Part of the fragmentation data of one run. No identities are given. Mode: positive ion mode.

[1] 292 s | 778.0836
693.9902	100
243.9427	40
246.9218	29
245.9413	26
152.8974	24
457.1704	24
249.0047	23
372.7645	22
155.0030	22
396.9516	22
201.0509	21
208.9661	21
326.9500	21
317.9376	21
757.1847	21
262.8635	19
469.9611	19
538.6322	18

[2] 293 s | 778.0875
693.9854	100
736.0443	23
246.9263	16
173.0084	15
241.9469	15
593.9381	15
552.9238	14
555.9570	13
366.8694	12
396.9046	12
225.9271	11
308.9967	11
445.0308	11
694.2676	11
274.8537	10
337.1542	10
393.0213	10
502.1280	10

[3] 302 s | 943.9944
943.9932	100
502.7923	22
792.4498	16
800.8069	16
273.0452	14
583.8099	14
636.4694	14
632.6126	13
910.4129	13
205.0941	12
328.8703	12
334.7648	11
462.9295	11
285.1172	11
335.2146	11
554.1631	11
732.0055	11
95.0843	10

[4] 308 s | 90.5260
88.0234	100
79.0185	9

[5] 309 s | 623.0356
623.0362	100
540.0034	87
287.9518	64
475.9891	50
413.9805	49
245.9344	46
267.9445	39
250.9150	38
455.9867	35
331.9518	33
350.9421	30
244.9253	30
228.9102	28
206.9678	27
349.9612	27
274.9256	24
414.9668	24
393.9834	24

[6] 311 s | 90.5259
79.0168	100
88.0234	87
87.0045	49
77.9976	42
88.0052	34
79.9949	13
81.0140	12
82.9962	11
89.0003	8

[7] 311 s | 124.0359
100.0307	100
81.0311	98
116.9730	81
113.0444	67
106.0719	47

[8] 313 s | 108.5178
96.0105	100
86.0066	53
88.0234	40
98.0121	38
95.0159	30
79.9988	29
106.0181	27
100.0084	23
77.9974	22
97.0087	21
100.0186	21
87.0038	20
88.0054	19
76.0176	18
102.9531	18
106.1017	6

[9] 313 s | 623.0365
623.0344	100
274.9353	60
243.9389	55
227.9230	45
245.9403	44
246.9207	43
228.9113	37
269.9409	37
393.9666	35
290.9306	32
373.9643	32
329.9574	31
266.9893	30
125.9920	29
540.0086	28
475.9920	27
223.9325	27
165.9385	25

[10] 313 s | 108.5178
87.0044	100
96.0101	97
106.0148	34
97.0085	33
105.0146	15
81.9373	14
88.0230	12
89.0035	10
99.0361	10
104.0087	9
107.0115	9
86.0058	8
77.9978	7

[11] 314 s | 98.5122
96.0087	100
97.0085	63
87.0013	49
95.9017	17
78.9956	11

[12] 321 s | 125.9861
84.9604	100
115.0296	21
97.0280	13
110.9780	12
96.0325	11
107.0712	10
101.9492	10
115.9667	10
117.9588	10
101.0215	9
101.1153	7
88.0218	6
83.9103	4

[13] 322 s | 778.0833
693.9967	100
736.0278	34
561.9652	24
80.9466	20
737.0457	18
317.9372	15
350.0006	15
469.9659	15
185.1680	13
580.9935	13
696.8845	13
614.2693	13
207.0293	12
225.9402	11
480.0085	11
483.2838	11
550.9373	11
604.3188	11

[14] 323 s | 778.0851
693.9947	100
695.0198	24
736.0489	22
225.9291	20
152.9182	20
694.9834	19
390.0617	19
480.0179	18
357.1537	15
228.1624	15
295.9718	15
532.8768	13
152.8898	12
153.0029	12
277.9750	12
774.4408	12
203.9803	11
237.9509	11

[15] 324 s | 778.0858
693.9922	100
736.0314	20
736.0667	19
243.9453	16
515.2684	10
164.9599	10
605.5653	10
314.2181	10
481.7896	10
223.0046	10
700.4564	9
168.1083	9
245.0134	9
683.1993	9
646.1140	9
409.9638	8
774.7943	8
298.9773	8

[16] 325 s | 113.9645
113.9639	100
90.9490	55
90.0015	35
112.0263	24
80.9929	21
93.9846	18
75.9458	16
99.0072	16
108.9629	15
106.0128	12
108.0133	12

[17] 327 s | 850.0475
808.0013	100
245.9372	28
809.0093	27
675.9733	20
543.9637	12
247.9312	11
246.9199	11
850.0351	10
254.9677	9
248.9136	8
563.9696	8
451.9452	8
583.9670	7
233.9547	7
212.9175	7
227.9275	7
810.0329	7
299.9243	6

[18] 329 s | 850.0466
808.0040	100
808.9988	23
675.9749	16
245.9397	6
299.9345	6
229.9266	6
131.9545	5
635.9799	5
564.9600	5
185.9504	4
194.9496	4
248.9169	4
215.9724	4
288.0043	4
584.9855	4
173.9921	4
246.9181	4
389.9823	4

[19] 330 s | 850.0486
807.9996	100
809.0106	17
850.0507	13
245.9390	9
675.9863	8
247.9317	7
227.9238	7
563.9686	5
236.9598	4
229.9178	4
359.9409	4
431.9432	3
246.9266	3
164.9608	3
225.9343	3
655.9741	3
451.9631	3
365.1389	3

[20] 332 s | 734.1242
86.0958	100
213.1258	42
226.1556	36
120.0835	35
247.0814	31
176.0390	28
197.1324	28
510.8160	27
169.0888	26
252.9220	25
619.4014	25
123.0807	24
253.0397	24
657.0829	24
229.1210	24
129.1013	23
462.2166	23
344.1530	23

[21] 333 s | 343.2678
163.0764	100
77.0053	46
325.2608	30
95.0861	29
105.0338	27
133.9343	20
159.0469	18
106.0393	17
113.0305	17
220.8024	17
291.0135	15
264.8958	14
83.0844	14
239.0265	14
255.1313	14
306.9203	13
75.9252	13
229.2111	13

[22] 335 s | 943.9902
943.9779	100
249.8059	12
815.0850	12
188.8541	9
792.1448	9
421.8459	8
939.5631	8
865.0015	7
132.9290	7
769.2934	7
246.1417	6
386.9699	6
801.8665	6
652.4429	6
265.0338	6
422.7572	6
441.1312	6
466.0016	6

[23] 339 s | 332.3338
332.3332	100
91.0527	22
79.0011	18
288.9418	18
123.1156	17
136.1141	16
86.1054	16
290.1734	15
250.1234	14
280.8078	14
292.9359	14
240.2737	13
275.1754	12
165.1038	12
187.0767	12
177.0659	11
202.9891	10
287.0497	10

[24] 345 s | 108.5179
87.0035	100
96.0095	64
106.0172	35
78.0019	22
97.0077	17
87.0912	16
100.0060	14
105.0137	14
99.0029	13
83.0010	12
107.0144	11
106.0378	10
98.0193	7
95.0091	5

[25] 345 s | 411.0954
411.0988	100
305.2127	28
137.0591	22
223.0665	20
285.0696	20
386.9913	20
113.1326	19
340.9313	19
188.0572	17
237.1126	17
368.1211	17
95.0164	14
77.0038	14
250.8803	14
211.1412	12
224.0625	12
259.0088	12
383.7746	12

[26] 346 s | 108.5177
87.0038	100
96.0100	87
95.0119	37
77.9981	35
97.0125	21
86.0065	19
106.0135	12
98.0149	11
105.0129	11
100.0124	8
90.9028	6

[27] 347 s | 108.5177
96.0097	100
77.9992	19
86.0061	12
97.0994	11
87.0036	11
97.0111	10
88.0210	9
90.9039	9
96.0317	9
105.0137	8
97.0010	7
89.9316	7
98.0364	6
100.0092	4

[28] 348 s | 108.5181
87.0041	100
96.0114	41
107.0131	38
88.0191	15
106.0178	13
90.9470	10
105.0139	10
96.0398	9
85.0063	9
90.9050	7

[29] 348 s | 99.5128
97.0103	100
87.0034	59
96.0083	44
88.0043	28
93.0031	9
98.0116	8
96.9895	7
88.0292	6

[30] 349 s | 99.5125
97.0088	100
98.0060	53
96.0102	51
88.0030	45
87.0041	44
88.0241	23
97.0276	18
85.0228	17
79.0007	13
79.0173	9
83.9962	8
90.9988	8
93.0572	8
89.0024	7

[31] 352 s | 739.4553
739.4585	100
176.0361	50
360.1628	39
332.1627	31
177.0400	26
565.5098	24
637.9849	23
711.8079	19
314.1463	19
353.2265	18
566.5391	18
736.4811	18
147.0696	17
241.1040	17
430.9798	17
544.8640	15
86.0939	15
205.1114	15

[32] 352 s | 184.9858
84.9586	100
132.9677	70
114.9554	51
116.9715	49
161.9706	40
163.9627	32
117.9804	31
118.9659	31
115.9627	31
181.9524	28
133.9775	26
143.9540	20
181.9841	20
129.9879	18
76.9332	17
162.9063	16
171.9842	16
134.9608	15

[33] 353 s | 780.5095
693.9923	100
780.5169	38
736.0377	29
735.5118	15
226.8875	11
164.9628	11
605.5432	10
215.9904	10
161.0834	10
527.8083	9
277.9523	9
453.2064	9
322.9788	9
170.0153	9
416.7546	8
451.7369	8
243.9501	8
100.9424	7

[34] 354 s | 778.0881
693.9976	100
694.9929	29
277.2196	26
736.0385	24
561.9700	22
500.0680	21
309.1438	20
243.9448	19
320.8921	19
153.0003	17
228.0219	17
735.5113	16
136.9186	16
292.8399	16
371.1620	16
592.3921	16
162.9758	15
80.9448	15

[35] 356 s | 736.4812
734.1259	100
86.0953	96
734.4640	86
360.1651	48
176.0357	43
657.7468	39
231.0776	36
344.1646	34
565.5038	31
185.1663	29
129.1055	28
657.4205	25
295.1168	23
734.7859	23
130.0814	22
133.0851	22
240.1320	22
326.1703	22

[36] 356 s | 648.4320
648.4309	100
133.0845	18
603.4151	11
249.1381	10
149.0993	8
492.2937	8
205.0952	8
278.2224	8
359.1977	7
168.1107	7
165.0881	6
356.9470	6
293.1664	6
322.2542	6
211.1374	6
259.2080	5
277.2005	5
92.0610	5

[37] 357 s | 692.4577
692.4590	100
121.0654	24
505.8452	13
278.2081	12
277.2076	12
174.1017	12
498.7295	10
675.4488	10
436.9023	9
478.8053	9
147.0811	9
113.1371	9
259.2030	9
121.1145	9
211.1312	9
223.1275	9
672.4681	8
359.2295	8

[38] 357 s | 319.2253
319.2223	100
101.0655	26
212.8396	18
197.0155	15
130.9343	14
152.9509	14
177.0206	12
184.0734	11
289.1901	10
212.9515	9
212.9026	9
80.9456	8
108.9844	8
178.9137	5
165.1302	4

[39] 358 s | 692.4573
692.4614	100
604.8259	20
280.7903	19
121.0665	17
690.4316	17
118.0759	15
431.2440	15
269.2125	14
453.2738	14
137.1331	13
356.8009	13
373.0438	13
523.4566	13
533.6069	13
158.0702	12
242.8564	12
495.1614	12
531.4179	12

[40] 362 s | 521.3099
521.3084	100
155.0266	12
228.1007	9
320.9274	9
139.0336	8
242.0052	7
183.9354	7
348.0005	6
169.0037	6
125.0589	6
366.8735	6
307.2699	6
442.4828	6
304.8672	6
124.9911	6
212.8456	6
451.4846	6
195.0289	5

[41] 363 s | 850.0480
808.0005	100
809.0115	21
850.0518	12
563.9687	6
227.9270	5
543.9659	5
216.9534	4
220.9686	3
248.9204	3
245.9344	3
583.9692	3
694.9826	3
548.9613	3
594.0172	2
208.9304	2
429.9646	2
256.9682	2
810.0226	2

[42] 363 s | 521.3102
521.3113	100
155.0680	11
444.8044	10
302.8575	10
192.1382	8
297.1597	7
327.2057	7
444.8555	7
140.9890	7
168.9827	6
178.1062	6
409.1769	6
350.7518	6
160.8806	5
444.2167	5
447.7701	5
199.0555	5
246.9195	5

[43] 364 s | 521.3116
521.3125	100
519.3613	12
453.9518	9
148.9115	9
472.7197	9
473.3567	8
206.1148	7
264.9794	7
366.9548	7
361.0334	7
401.1065	7
493.0559	7
287.1059	7
299.0697	7
480.3632	6
502.9082	6
366.9206	6
123.0401	6

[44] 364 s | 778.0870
693.9952	100
449.9543	36
317.9363	16
120.9977	16
694.9919	16
123.0405	15
764.1656	15
157.0214	14
233.1961	13
265.9707	13
436.3128	13
101.0508	13
355.0537	13
581.9745	13
368.9893	12
89.0629	12
168.0063	12
415.7731	12

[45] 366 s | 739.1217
736.4937	100
739.1193	99
176.0383	78
360.1630	78
247.0709	67
565.5318	57
325.2253	46
250.8246	40
240.1447	39
718.4529	39
214.1131	38
242.0314	38
275.1342	37
120.0812	36
355.1986	36
737.4840	36
86.0949	35
566.5435	35

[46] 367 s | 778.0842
693.9907	100
449.9604	37
695.0079	33
237.9489	31
155.0012	25
736.0284	25
498.8047	21
439.9962	20
297.9291	19
228.9921	17
519.2960	16
247.9351	15
187.1038	15
370.1026	15
508.1552	15
163.0708	14
133.0810	14
236.9577	14

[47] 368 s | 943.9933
943.9832	100
325.2176	14
853.4245	11
348.7831	10
86.0871	9
240.8233	8
307.2239	8
347.9715	8
537.0605	8
97.0699	8
427.8207	8
780.6373	8
294.0291	8
300.9911	8
349.7510	8
610.2659	8
624.9002	8
133.0847	8

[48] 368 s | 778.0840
693.9930	100
736.0417	24
245.9399	23
243.9434	16
245.8947	13
95.0092	12
200.9613	11
169.0841	10
256.9676	10
774.8098	10
541.9662	9
193.1905	9
314.9839	9
694.0874	9
225.9359	9
243.9168	9
287.9498	9
289.9182	9

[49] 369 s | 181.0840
181.0851	100
123.0421	44
174.9428	20
150.9838	13
123.0789	13
155.9742	13
170.9753	13
139.9647	12
140.9493	12
124.0808	11
143.9794	11
159.9709	11
125.9694	10
97.9676	10
85.1025	8
154.0897	8
113.9642	7

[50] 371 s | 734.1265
734.1227	100
86.0956	46
176.0357	30
613.4055	22
586.3731	22
681.4481	22
147.1138	18
262.9534	18
620.0684	18
728.8038	18
117.9616	18
129.1047	17
231.0886	17
279.2167	16
360.1876	16
195.0084	16
690.9384	16
566.8875	15

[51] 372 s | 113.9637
113.9639	100
99.0068	95
108.0098	49
97.0078	49
100.9426	28
85.9918	24
108.9539	23
107.0106	21
106.0153	21
75.9444	19
81.0460	17
77.9332	16
90.9456	16
89.9969	6

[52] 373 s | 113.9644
99.0062	100
108.0120	61
113.9646	59
90.0013	42
111.0162	33
83.0599	27
100.0063	23
90.9458	23
109.0105	22
93.9445	21
96.0509	19
91.9626	13
84.9467	11
108.9612	8

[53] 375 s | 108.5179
96.0099	100
87.0033	97
105.0139	56
97.0111	51
89.0101	45
95.0123	41
76.0023	40
103.0305	39
98.0142	34
88.0030	33
77.9965	22
91.0071	16

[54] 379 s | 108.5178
87.0038	100
96.0092	50
107.0132	37
77.9983	27
88.0068	18
97.0083	18
98.0136	15
79.0534	14
86.0040	11
76.9962	8

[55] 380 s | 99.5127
97.0097	100
88.0035	35
96.0096	22
98.0081	20
87.0056	17
88.0247	9
79.0015	9
89.0029	8
94.0261	7
93.0031	4
82.0655	4
90.9480	4
76.9320	4
86.0175	3
97.9516	3
79.0167	2

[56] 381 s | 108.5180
96.0095	100
87.0041	75
98.0135	26
77.9973	18
95.0129	14
88.0029	11
99.0306	11
106.0127	11
96.9941	10
93.0579	9

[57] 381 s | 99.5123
97.0103	100
88.0041	29
98.0071	29
78.9996	21
87.0046	19
96.0099	17
89.0005	13
77.9215	5
76.0155	5
77.9972	4
79.0167	3
92.9999	3
92.9501	3
82.9429	3

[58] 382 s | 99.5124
97.0093	100
88.0048	33
87.0030	21
98.0070	19
96.0075	16
97.0300	9
93.0058	8
89.0048	6
97.9849	4
78.9989	4
94.0265	4
87.0632	3
93.0241	3
83.9962	3
85.0244	3

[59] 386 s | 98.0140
88.0034	100
87.0042	81
76.9993	39
96.0121	39
85.0202	33

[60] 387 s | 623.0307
245.9352	100
413.9802	84
623.0269	71
248.9138	69
274.9399	61
225.9328	58
185.9519	49
289.9490	48
455.9916	43
254.9186	40
212.9169	39
232.9236	36
476.0116	35
268.9249	33
540.0134	32
267.9417	31
209.9472	31
620.4344	31

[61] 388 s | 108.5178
96.0101	100
107.0139	72
97.0101	50
105.0392	33
106.0148	30
94.0287	26
77.9983	25
94.0136	24
78.9994	23
85.0059	23
94.9469	21
87.0029	11
95.0101	9

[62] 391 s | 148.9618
116.9721	100
148.9609	21
98.9613	10
118.9666	10
110.9166	8
120.0173	7
85.9441	6
117.9764	6
126.9639	6
130.9562	5
128.0357	5
133.0302	4

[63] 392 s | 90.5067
88.0242	100
80.0165	76
79.0186	69
89.0008	59
87.0053	56
81.9372	35

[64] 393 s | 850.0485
807.9974	100
808.9963	17
655.9742	10
299.9274	5
675.9752	5
227.9287	5
695.9793	5
245.9370	4
584.9753	4
543.9589	3
268.9408	3
228.9136	3
810.0151	3
89.0586	3
342.9188	3
850.0485	3
230.9417	3
808.9361	3

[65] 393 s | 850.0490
808.0027	100
809.0058	14
245.9369	13
227.9308	7
228.9061	6
175.9887	6
675.9801	6
359.9416	5
563.9697	4
543.9567	4
523.9641	3
149.9498	3
234.9637	3
339.9488	3
139.9886	2
355.9536	2
485.1511	2
715.4402	2

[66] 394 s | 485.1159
485.1150	100
160.8963	18
225.0577	16
345.1721	13
238.1225	12
302.0575	11
227.0268	11
286.8173	11
359.2022	10
257.0836	10
315.2187	9
447.1274	9
120.9997	9
299.0824	9
89.0598	8
197.9200	8
246.9728	8
283.0500	8

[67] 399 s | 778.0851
693.9871	100
694.9968	20
204.0679	12
736.0282	12
225.9275	11
470.9808	11
227.9641	10
123.0893	10
237.9409	9
390.9166	9
128.9722	8
246.9366	8
503.3199	8
577.5256	8
703.8410	8
86.0969	8
305.0297	7
369.3412	7

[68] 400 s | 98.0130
87.0044	100
88.0045	78
96.0067	62
98.0122	45
89.0021	36
82.9987	18
78.9884	17
77.9980	15
95.9918	14
81.0321	5

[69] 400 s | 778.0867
693.9941	100
736.0300	27
243.9425	17
561.9882	14
162.9711	13
225.9290	13
246.9221	11
409.9415	10
164.9592	9
216.9556	9
447.9814	9
168.1104	9
445.2418	8
297.9464	8
512.9602	8
605.5441	8
694.9814	7
244.9304	7

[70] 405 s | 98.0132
87.0027	100
96.0103	97
88.0046	87
94.0291	35
77.9985	32
89.0023	29
78.9989	24
79.9962	11
87.0389	10

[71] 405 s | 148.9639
116.9720	100
148.9608	36
117.9616	19
126.9669	14
123.1056	10
79.0420	10
127.9538	8
130.9490	8
128.9644	6

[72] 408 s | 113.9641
99.0065	100
108.0125	99
89.9999	74
100.0068	38
97.0105	34
109.0128	34
80.9951	19
88.0038	19
110.0173	18
89.9495	15
89.0031	13
91.0015	12
111.0127	10
90.9395	9
81.9962	9
78.9984	8
98.0071	8
106.9471	8

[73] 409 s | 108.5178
106.0154	100
97.0089	79
96.0077	33
107.0129	24
87.0054	21
79.0012	19
90.8993	19
89.0022	18
98.0145	18
104.0166	17
81.0873	16
105.0149	15
99.0333	13
98.1096	12
104.9817	7

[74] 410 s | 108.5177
87.0046	100
106.0158	82
96.0083	65
98.0102	59
97.0092	58
78.9986	36
89.0020	34
107.0140	28
84.0050	21
97.0316	20
79.9969	20
75.9447	19
105.0121	16
91.9438	16
103.0045	16
88.0044	15
105.0410	14
88.1011	13

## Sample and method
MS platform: maXis
Study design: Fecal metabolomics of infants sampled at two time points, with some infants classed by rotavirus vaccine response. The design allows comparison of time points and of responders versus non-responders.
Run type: pooled QC
Title: CMI - UVA Fecal Metabolomics 10.11.2018
MassIVE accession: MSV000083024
